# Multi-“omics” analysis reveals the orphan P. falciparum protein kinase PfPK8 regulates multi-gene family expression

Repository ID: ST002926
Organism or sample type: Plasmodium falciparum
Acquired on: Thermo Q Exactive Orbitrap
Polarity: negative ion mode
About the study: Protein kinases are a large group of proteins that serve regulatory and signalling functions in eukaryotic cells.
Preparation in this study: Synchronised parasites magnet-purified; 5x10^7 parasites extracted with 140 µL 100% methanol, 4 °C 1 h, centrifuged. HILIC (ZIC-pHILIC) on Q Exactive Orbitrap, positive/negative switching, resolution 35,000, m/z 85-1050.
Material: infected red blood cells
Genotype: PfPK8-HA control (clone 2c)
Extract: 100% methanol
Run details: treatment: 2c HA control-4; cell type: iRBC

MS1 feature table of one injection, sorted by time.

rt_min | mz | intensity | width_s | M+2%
22.15 | 98.967 | 5.0e4 | 18 | -
22.21 | 90.971 | 1.7e5 | 5 | -
22.21 | 112.994 | 1.5e5 | 4 | -
22.30 | 192.919 | 4.6e4 | 271 | -
22.31 | 89.024 | 2.0e5 | 14 | -
22.33 | 140.966 | 1.7e5 | 200 | -
22.33 | 112.993 | 1.4e5 | 15 | -
22.33 | 148.962 | 7.9e4 | 79 | -
22.38 | 89.024 | 2.0e5 | 8 | -
22.46 | 112.977 | 1.6e5 | 13 | -
22.46 | 112.997 | 8.7e4 | 6 | -
22.49 | 90.971 | 1.7e5 | 6 | -
22.56 | 98.967 | 5.2e4 | 64 | -
22.58 | 96.960 | 3.2e5 | 29 | -
22.60 | 243.082 | 1.0e5 | 23 | 21
22.60 | 112.996 | 8.0e4 | 6 | -
22.63 | 203.089 | 3.9e5 | 22 | 12
22.63 | 88.040 | 4.8e4 | 121 | -
22.65 | 488.309 | 5.5e4 | 20 | -
22.67 | 181.072 | 2.6e5 | 29 | -
22.67 | 265.057 | 2.2e5 | 18 | -
22.67 | 219.066 | 2.2e5 | 19 | -
22.67 | 229.081 | 1.8e5 | 15 | -
22.67 | 112.994 | 1.4e5 | 19 | -
22.67 | 371.177 | 1.1e5 | 15 | -
22.67 | 370.234 | 8.7e4 | 22 | -
22.67 | 433.142 | 5.4e4 | 10 | -
22.67 | 387.152 | 5.4e4 | 15 | -
22.67 | 251.063 | 4.9e4 | 17 | -
22.68 | 185.091 | 3.7e5 | 15 | -
22.68 | 331.184 | 3.3e5 | 14 | 14
22.68 | 313.186 | 2.3e5 | 11 | -
22.68 | 164.035 | 2.0e5 | 34 | -
22.68 | 257.151 | 1.4e5 | 21 | -
22.68 | 347.161 | 1.2e5 | 12 | -
22.68 | 265.046 | 1.1e5 | 18 | -
22.68 | 386.238 | 9.2e4 | 21 | -
22.68 | 411.148 | 7.9e4 | 14 | -
22.68 | 515.328 | 7.9e4 | 26 | -
22.68 | 353.178 | 7.0e4 | 9 | -
22.68 | 269.073 | 5.3e4 | 17 | -
22.68 | 427.125 | 4.7e4 | 13 | -
22.68 | 329.160 | 4.6e4 | 10 | -
22.68 | 181.060 | 4.5e4 | 17 | -
22.70 | 740.496 | 1.7e5 | 19 | 11
22.70 | 713.474 | 9.6e4 | 18 | -
22.70 | 327.177 | 7.1e4 | 12 | -
22.70 | 459.279 | 6.5e4 | 9 | 23
22.72 | 145.086 | 7.3e4 | 10 | -
22.72 | 245.055 | 5.7e4 | 16 | -
22.73 | 89.024 | 2.1e5 | 14 | -
22.73 | 369.251 | 6.3e4 | 22 | -
22.73 | 489.304 | 6.1e4 | 22 | -
22.77 | 112.977 | 1.4e5 | 19 | -
22.77 | 112.996 | 9.7e4 | 6 | -
22.81 | 285.037 | 6.2e4 | 24 | -
22.87 | 96.969 | 4.3e5 | 6 | -
22.96 | 112.994 | 1.7e5 | 18 | -
23.00 | 89.024 | 2.0e5 | 12 | -
23.00 | 158.944 | 4.7e4 | 43 | -
23.02 | 96.960 | 2.5e5 | 6 | -
23.07 | 112.976 | 1.1e5 | 25 | -
23.12 | 89.024 | 2.0e5 | 9 | -
23.12 | 90.971 | 1.7e5 | 20 | -
23.12 | 156.944 | 1.4e5 | 44 | -
23.12 | 152.927 | 5.9e4 | 44 | -
23.14 | 180.958 | 7.7e4 | 43 | -
23.14 | 136.940 | 6.3e4 | 44 | -
23.14 | 94.993 | 5.5e4 | 21 | -
23.14 | 152.918 | 4.6e4 | 44 | -
23.16 | 204.913 | 4.8e4 | 44 | -
23.18 | 112.999 | 4.9e4 | 17 | -
23.22 | 112.978 | 1.7e5 | 12 | -
23.22 | 176.942 | 6.5e4 | 42 | -
23.23 | 112.994 | 1.7e5 | 15 | -
23.23 | 188.939 | 5.0e4 | 45 | -
23.29 | 90.971 | 1.5e5 | 9 | -
23.29 | 148.962 | 6.7e4 | 43 | -
23.31 | 132.984 | 5.4e4 | 45 | -
23.34 | 96.969 | 3.9e5 | 10 | -
23.34 | 96.960 | 2.4e5 | 9 | -
23.34 | 140.966 | 1.4e5 | 47 | -
23.34 | 222.915 | 6.2e4 | 41 | -
23.36 | 136.949 | 8.1e4 | 44 | -
23.41 | 89.024 | 2.0e5 | 19 | -
23.43 | 90.971 | 1.6e5 | 9 | -
23.45 | 94.993 | 8.4e4 | 40 | -
23.47 | 96.960 | 2.5e5 | 57 | -
23.47 | 112.994 | 1.8e5 | 7 | -
23.54 | 112.977 | 1.3e5 | 12 | -
23.61 | 96.969 | 3.8e5 | 15 | -
23.61 | 293.064 | 6.9e4 | 26 | -
23.63 | 89.024 | 2.1e5 | 8 | -
23.63 | 235.079 | 9.8e4 | 28 | -
23.63 | 211.060 | 8.6e4 | 23 | -
23.64 | 213.085 | 2.4e5 | 25 | -
23.64 | 740.496 | 4.7e4 | 24 | -
23.64 | 407.144 | 4.7e4 | 18 | -
23.66 | 369.200 | 3.2e5 | 15 | -
23.66 | 619.301 | 5.2e4 | 12 | -
23.68 | 174.101 | 8.2e4 | 20 | -
23.68 | 391.180 | 5.3e4 | 21 | -
23.68 | 467.168 | 4.7e4 | 19 | -
23.70 | 347.216 | 3.9e5 | 14 | -
23.70 | 521.327 | 1.8e5 | 12 | -
23.70 | 445.191 | 7.9e4 | 16 | -
23.70 | 385.165 | 6.8e4 | 16 | -
23.70 | 251.094 | 5.1e4 | 24 | -
23.70 | 295.032 | 4.9e4 | 29 | -
23.71 | 543.305 | 7.3e4 | 14 | -
23.71 | 565.286 | 5.3e4 | 13 | -
23.71 | 695.440 | 5.2e4 | 10 | -
23.73 | 112.977 | 1.4e5 | 26 | -
23.73 | 156.078 | 6.3e4 | 18 | -
23.75 | 229.062 | 1.7e5 | 23 | -
23.75 | 271.083 | 1.1e5 | 24 | -
23.75 | 178.060 | 8.8e4 | 22 | -
23.75 | 215.082 | 4.5e4 | 22 | -
23.76 | 89.024 | 2.3e5 | 8 | -
23.76 | 253.077 | 9.9e4 | 28 | -
23.80 | 257.087 | 6.5e4 | 23 | -
23.80 | 173.092 | 6.1e4 | 14 | -
23.80 | 98.967 | 5.5e4 | 44 | -
23.82 | 112.975 | 7.3e4 | 7 | -
23.82 | 91.022 | 6.9e4 | 558 | -
23.83 | 89.024 | 1.8e5 | 7 | -
23.85 | 112.994 | 1.7e5 | 7 | -
23.96 | 112.994 | 1.4e5 | 9 | -
23.96 | 94.993 | 9.5e4 | 7 | -
23.99 | 96.969 | 3.5e5 | 24 | -
24.10 | 112.978 | 1.6e5 | 23 | -
24.21 | 136.940 | 5.4e4 | 116 | -
24.23 | 136.949 | 6.5e4 | 104 | -
24.25 | 89.024 | 2.1e5 | 9 | -
24.29 | 90.971 | 1.8e5 | 41 | -
24.29 | 94.993 | 1.2e5 | 80 | -
24.30 | 112.992 | 1.0e5 | 17 | -
24.30 | 132.984 | 5.5e4 | 116 | -
24.30 | 88.040 | 5.0e4 | 69 | -
24.36 | 112.975 | 9.0e4 | 23 | -
24.36 | 176.942 | 5.1e4 | 115 | -
24.40 | 98.967 | 4.6e4 | 10 | -
24.49 | 112.994 | 1.9e5 | 28 | -
24.56 | 112.978 | 1.2e5 | 25 | -
24.66 | 96.960 | 1.9e5 | 8 | -
24.66 | 120.972 | 5.1e4 | 135 | -
24.69 | 90.971 | 1.5e5 | 6 | -
24.79 | 90.971 | 1.6e5 | 6 | -
24.82 | 112.993 | 1.5e5 | 11 | -
24.82 | 112.979 | 1.2e5 | 7 | -
24.96 | 112.997 | 1.0e5 | 14 | -
25.03 | 89.024 | 2.0e5 | 11 | -
25.07 | 112.994 | 1.6e5 | 8 | -
25.14 | 89.024 | 2.1e5 | 11 | -
25.14 | 90.971 | 1.5e5 | 7 | -
25.24 | 237.124 | 6.0e4 | 210 | -
25.25 | 96.969 | 3.0e5 | 57 | -
25.25 | 96.960 | 1.8e5 | 34 | -
25.25 | 90.971 | 1.7e5 | 5 | -
25.25 | 88.040 | 4.6e4 | 63 | -
25.30 | 90.971 | 1.8e5 | 25 | -
25.33 | 112.977 | 1.7e5 | 11 | -
25.35 | 89.024 | 2.1e5 | 8 | -
25.41 | 89.024 | 2.3e5 | 8 | -
25.41 | 112.978 | 1.8e5 | 8 | -
25.41 | 91.022 | 6.3e4 | 32 | -
25.44 | 94.993 | 1.1e5 | 35 | -
25.44 | 148.962 | 7.1e4 | 112 | -
25.46 | 112.994 | 1.7e5 | 15 | -
25.54 | 96.960 | 1.5e5 | 25 | -
25.61 | 89.024 | 2.1e5 | 8 | -
25.61 | 112.979 | 1.1e5 | 9 | -
25.65 | 112.994 | 1.7e5 | 17 | -
25.69 | 140.966 | 1.3e5 | 129 | -
25.73 | 112.977 | 2.1e5 | 4 | -
25.76 | 156.944 | 1.5e5 | 127 | -
25.80 | 158.934 | 5.4e4 | 25 | -
25.84 | 180.958 | 1.3e5 | 33 | 18
25.84 | 222.915 | 1.2e5 | 23 | -
25.84 | 204.913 | 6.7e4 | 23 | -
25.84 | 312.900 | 5.2e4 | 7 | -
25.86 | 246.930 | 1.4e5 | 12 | 18
25.86 | 262.907 | 6.5e4 | 19 | -
25.86 | 224.916 | 5.8e4 | 11 | -
25.86 | 224.906 | 5.0e4 | 13 | -
25.86 | 158.944 | 4.7e4 | 55 | -
25.88 | 328.879 | 7.9e4 | 10 | -
25.88 | 394.850 | 6.6e4 | 9 | -
25.88 | 352.894 | 5.9e4 | 9 | -
25.88 | 113.000 | 5.3e4 | 8 | -
25.88 | 239.930 | 5.3e4 | 8 | -
25.89 | 250.921 | 1.1e5 | 8 | -
25.89 | 311.891 | 8.0e4 | 7 | -
25.89 | 436.837 | 6.1e4 | 8 | -
25.89 | 292.910 | 4.9e4 | 10 | -
25.91 | 112.977 | 1.7e5 | 8 | -
25.91 | 336.888 | 1.3e5 | 8 | -
25.91 | 356.885 | 1.0e5 | 8 | -
25.91 | 291.895 | 1.0e5 | 8 | -
25.91 | 397.859 | 9.6e4 | 8 | -
25.91 | 364.873 | 8.4e4 | 8 | -
25.91 | 344.877 | 8.3e4 | 8 | -
25.91 | 462.848 | 7.2e4 | 6 | -
25.91 | 442.854 | 7.1e4 | 10 | -
25.91 | 283.907 | 6.4e4 | 8 | -
25.91 | 417.856 | 6.2e4 | 9 | -
25.93 | 303.903 | 1.2e5 | 8 | -
25.93 | 409.867 | 9.7e4 | 7 | -
25.93 | 450.842 | 5.5e4 | 8 | -
25.93 | 98.967 | 4.5e4 | 23 | -
25.95 | 91.022 | 6.9e4 | 25 | -
25.95 | 515.829 | 4.8e4 | 5 | -
25.95 | 503.823 | 4.7e4 | 6 | -
25.95 | 408.855 | 4.5e4 | 8 | -
25.97 | 115.040 | 8.6e4 | 523 | -
25.97 | 674.786 | 4.8e4 | 6 | -
25.98 | 112.993 | 2.0e5 | 13 | -
25.98 | 101.061 | 7.2e4 | 142 | -
26.00 | 122.957 | 9.1e4 | 3 | -
26.00 | 1142.617 | 6.0e4 | 6 | -
26.00 | 864.729 | 5.6e4 | 8 | -
26.00 | 1003.670 | 5.6e4 | 6 | -
26.00 | 873.712 | 4.8e4 | 8 | -
26.01 | 919.697 | 5.8e4 | 10 | -
26.01 | 992.686 | 4.9e4 | 5 | -
26.01 | 739.762 | 4.8e4 | 5 | -
26.01 | 705.796 | 4.8e4 | 8 | -
26.03 | 112.977 | 1.3e5 | 6 | -
26.05 | 112.996 | 1.3e5 | 15 | -
26.05 | 144.963 | 9.7e4 | 6 | -
26.05 | 144.990 | 9.6e4 | 4 | -
26.05 | 984.174 | 6.0e4 | 6 | -
26.07 | 895.366 | 1.3e5 | 3 | -
26.07 | 931.192 | 8.5e4 | 6 | -
26.07 | 747.790 | 7.6e4 | 8 | -
26.08 | 122.952 | 1.1e5 | 6 | -
26.08 | 666.781 | 1.1e5 | 7 | -
26.08 | 944.021 | 9.3e4 | 7 | -
26.10 | 886.723 | 1.1e5 | 7 | -
26.12 | 112.978 | 9.9e4 | 11 | -
26.13 | 188.953 | 4.1e5 | 7 | -
26.13 | 754.082 | 3.6e5 | 15 | -
26.13 | 145.984 | 1.7e5 | 16 | -
26.13 | 719.263 | 1.4e5 | 19 | -
26.13 | 758.759 | 1.4e5 | 10 | -
26.13 | 825.228 | 1.2e5 | 5 | -
26.13 | 772.246 | 1.1e5 | 9 | -
26.13 | 560.816 | 6.4e4 | 7 | -
26.15 | 844.725 | 4.4e5 | 15 | -
26.15 | 696.775 | 3.1e5 | 16 | -
26.15 | 866.717 | 1.8e5 | 15 | -
26.15 | 188.911 | 9.9e4 | 9 | -
26.15 | 142.982 | 5.7e4 | 6 | -
26.16 | 122.979 | 3.3e5 | 7 | -
26.16 | 294.868 | 2.9e5 | 6 | -
26.16 | 152.978 | 2.9e5 | 12 | -
26.16 | 334.854 | 2.9e5 | 13 | -
26.16 | 431.868 | 2.6e5 | 9 | -
26.16 | 950.690 | 2.5e5 | 13 | -
26.16 | 931.693 | 2.4e5 | 16 | -
26.16 | 719.764 | 2.4e5 | 7 | -
26.16 | 864.725 | 1.9e5 | 12 | -
26.16 | 473.859 | 1.8e5 | 11 | -
26.16 | 206.929 | 1.7e5 | 16 | -
26.16 | 202.952 | 8.2e4 | 17 | -
26.18 | 128.981 | 4.3e5 | 18 | -
26.18 | 250.940 | 3.7e5 | 13 | -
26.18 | 122.955 | 3.5e5 | 14 | -
26.18 | 102.990 | 3.0e5 | 18 | -
26.18 | 495.840 | 2.1e5 | 7 | -
26.18 | 613.299 | 1.8e5 | 13 | -
26.18 | 121.041 | 1.6e5 | 9 | -
26.18 | 258.942 | 9.4e4 | 16 | -
26.18 | 196.968 | 9.0e4 | 11 | -
26.18 | 898.213 | 6.4e4 | 10 | -
26.18 | 91.040 | 6.2e4 | 13 | -
26.18 | 273.925 | 5.9e4 | 13 | -
26.20 | 400.812 | 3.0e5 | 6 | -
26.20 | 207.953 | 3.0e5 | 20 | -
26.20 | 707.770 | 2.8e5 | 5 | -
26.21 | 568.833 | 3.1e5 | 12 | -
26.21 | 760.753 | 2.8e5 | 8 | -
26.21 | 767.414 | 2.6e5 | 7 | -
26.21 | 983.673 | 2.4e5 | 14 | -
26.21 | 168.962 | 2.1e5 | 11 | -
26.21 | 91.638 | 1.9e5 | 11 | -
26.21 | 141.982 | 1.0e5 | 16 | -
26.21 | 939.703 | 7.7e4 | 19 | -
26.23 | 294.939 | 4.4e5 | 17 | -
26.23 | 362.891 | 4.4e5 | 16 | -
26.23 | 683.439 | 3.3e5 | 23 | -
26.23 | 100.976 | 3.3e5 | 15 | -
26.23 | 228.901 | 3.3e5 | 15 | -
26.23 | 674.794 | 3.0e5 | 7 | -
26.23 | 621.815 | 2.9e5 | 9 | -
26.23 | 313.918 | 2.9e5 | 16 | -
26.23 | 166.973 | 2.8e5 | 19 | -
26.23 | 716.789 | 2.4e5 | 8 | -
26.23 | 206.971 | 2.1e5 | 22 | -
26.23 | 294.860 | 2.1e5 | 8 | -
26.23 | 873.378 | 2.0e5 | 10 | -
26.23 | 780.757 | 1.8e5 | 14 | -
26.23 | 485.854 | 9.5e4 | 14 | -
26.23 | 242.947 | 9.2e4 | 8 | -
26.24 | 296.921 | 3.7e5 | 16 | -
26.24 | 897.706 | 3.3e5 | 23 | -
26.24 | 652.789 | 3.3e5 | 11 | -
26.24 | 537.833 | 3.1e5 | 11 | -
26.24 | 468.855 | 2.5e5 | 10 | -
26.24 | 580.313 | 2.1e5 | 6 | -
26.24 | 966.011 | 1.6e5 | 24 | -
26.26 | 462.869 | 4.4e5 | 11 | -
26.26 | 101.989 | 4.0e5 | 20 | -
26.26 | 601.806 | 3.7e5 | 13 | -
26.26 | 185.971 | 3.3e5 | 19 | -
26.26 | 1098.652 | 3.2e5 | 10 | -
26.26 | 838.057 | 2.3e5 | 11 | -
26.26 | 813.734 | 2.2e5 | 12 | -
26.26 | 186.972 | 2.0e5 | 10 | -
26.26 | 91.639 | 2.0e5 | 5 | -
26.26 | 633.296 | 1.9e5 | 12 | -
26.26 | 648.118 | 1.6e5 | 12 | -
26.26 | 115.001 | 1.6e5 | 7 | -
26.26 | 822.753 | 8.8e4 | 10 | -
26.26 | 261.918 | 7.6e4 | 15 | -
26.26 | 103.412 | 7.4e4 | 15 | -
26.28 | 877.708 | 3.6e5 | 19 | -
26.28 | 749.761 | 3.4e5 | 4 | -
26.28 | 789.405 | 2.6e5 | 16 | -
26.28 | 508.837 | 2.6e5 | 4 | -
26.28 | 643.797 | 2.5e5 | 5 | -
26.28 | 970.685 | 2.3e5 | 12 | -
26.28 | 666.280 | 1.7e5 | 8 | -
26.28 | 663.806 | 1.6e5 | 9 | -
26.28 | 833.741 | 1.5e5 | 8 | -
26.28 | 269.928 | 7.5e4 | 11 | -
26.28 | 878.210 | 6.2e4 | 8 | -
26.30 | 167.961 | 4.0e5 | 19 | -
26.30 | 303.908 | 2.6e5 | 9 | -
26.30 | 208.954 | 2.1e5 | 14 | -
26.30 | 146.980 | 1.9e5 | 11 | -
26.30 | 860.049 | 1.8e5 | 7 | -
26.30 | 112.976 | 1.6e5 | 9 | -
26.30 | 124.983 | 1.4e5 | 17 | -
26.30 | 1003.668 | 1.3e5 | 12 | -
26.30 | 136.983 | 8.2e4 | 18 | -
26.31 | 145.979 | 2.9e5 | 20 | -
26.31 | 89.024 | 2.8e5 | 49 | -
26.31 | 184.986 | 2.2e5 | 20 | -
26.31 | 112.994 | 1.8e5 | 13 | -
26.31 | 314.918 | 1.5e5 | 17 | -
26.31 | 291.896 | 1.4e5 | 9 | -
26.31 | 140.990 | 1.3e5 | 13 | -
26.31 | 732.430 | 1.1e5 | 6 | -
26.31 | 746.753 | 1.1e5 | 8 | -
26.31 | 122.982 | 8.2e4 | 7 | -
26.31 | 100.997 | 7.7e4 | 9 | -
26.31 | 142.982 | 7.1e4 | 5 | -
26.31 | 789.736 | 6.3e4 | 7 | -
26.33 | 732.092 | 3.4e5 | 12 | -
26.33 | 188.963 | 2.4e5 | 6 | -
26.33 | 122.980 | 2.0e5 | 7 | -
26.33 | 895.367 | 1.4e5 | 7 | -
26.33 | 1071.975 | 1.3e5 | 5 | -
26.33 | 769.771 | 1.1e5 | 18 | -
26.33 | 228.895 | 1.0e5 | 4 | -
26.33 | 739.261 | 5.5e4 | 12 | -
26.33 | 661.453 | 5.4e4 | 9 | -
26.34 | 686.278 | 1.2e5 | 9 | -
26.34 | 754.418 | 1.1e5 | 5 | -
26.38 | 100.995 | 2.5e5 | 8 | -
26.38 | 112.997 | 1.1e5 | 3 | -
26.38 | 719.096 | 8.9e4 | 11 | -
26.39 | 711.431 | 7.5e4 | 4 | -
26.39 | 886.721 | 6.1e4 | 8 | -
26.41 | 1142.618 | 6.0e4 | 4 | -
26.41 | 939.693 | 5.0e4 | 8 | -
26.41 | 754.752 | 4.5e4 | 3 | -
26.43 | 817.397 | 5.8e4 | 5 | -
26.43 | 144.988 | 5.6e4 | 7 | -
26.43 | 683.772 | 4.8e4 | 8 | -
26.48 | 495.836 | 7.9e4 | 11 | -
26.50 | 112.977 | 1.9e5 | 6 | -
26.50 | 100.993 | 7.4e4 | 8 | -
26.50 | 576.804 | 4.6e4 | 6 | -
26.51 | 409.868 | 8.4e4 | 10 | -
26.51 | 156.943 | 8.3e4 | 26 | -
26.51 | 442.852 | 6.7e4 | 10 | -
26.51 | 462.846 | 6.0e4 | 10 | -
26.53 | 356.885 | 1.0e5 | 12 | -
26.53 | 291.895 | 9.4e4 | 11 | -
26.53 | 417.855 | 8.2e4 | 12 | -
26.53 | 364.873 | 7.8e4 | 12 | -
26.53 | 450.842 | 7.7e4 | 12 | -
26.55 | 303.903 | 1.2e5 | 12 | -
26.55 | 336.888 | 1.1e5 | 12 | -
26.55 | 90.971 | 9.5e4 | 31 | -
26.55 | 397.859 | 9.2e4 | 12 | -
26.55 | 556.806 | 4.5e4 | 11 | -
26.57 | 344.877 | 1.1e5 | 12 | -
